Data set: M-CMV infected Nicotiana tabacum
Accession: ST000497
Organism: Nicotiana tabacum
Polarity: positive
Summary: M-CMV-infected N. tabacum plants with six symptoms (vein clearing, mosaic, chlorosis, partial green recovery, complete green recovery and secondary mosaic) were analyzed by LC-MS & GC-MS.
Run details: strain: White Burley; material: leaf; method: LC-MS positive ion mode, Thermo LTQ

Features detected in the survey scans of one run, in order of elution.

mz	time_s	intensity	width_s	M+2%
322.0	66	1.4e4	3	-
414.9	67	4.4e4	1	-
509.9	67	4.2e4	3	-
431.0	67	3.7e4	2	-
107.0	67	3.6e4	2	-
661.6	67	3.1e4	2	-
475.8	67	2.8e4	2	-
402.7	67	2.3e4	2	-
175.1	67	1.9e4	3	-
513.0	67	1.8e4	1	-
226.2	67	1.8e4	2	-
237.1	67	1.7e4	2	-
358.1	67	1.3e4	2	-
719.0	67	1.2e4	2	-
662.1	67	2.1e4	2	-
449.1	67	1.5e4	2	-
608.2	67	1.3e4	2	-
263.2	67	1.2e4	2	-
512.0	67	1.0e4	3	-
542.8	67	9.8e3	2	-
760.2	67	8.9e3	2	-
295.2	67	8.4e3	8	-
114.1	68	4.2e4	2	-
430.5	68	1.5e4	3	-
215.2	68	2.4e4	2	-
220.2	68	1.7e4	2	-
177.0	68	1.2e4	3	-
300.2	68	1.1e4	2	-
256.2	68	8.4e3	2	-
229.3	69	3.3e4	2	-
518.0	69	2.7e4	1	-
160.1	69	1.7e4	2	-
197.2	69	1.4e4	3	-
120.3	69	1.2e4	2	-
392.1	69	9.1e3	2	-
419.1	69	8.7e3	3	-
341.2	69	2.0e4	2	-
231.2	69	1.8e4	3	-
206.1	69	1.5e4	2	-
344.2	69	1.1e4	1	-
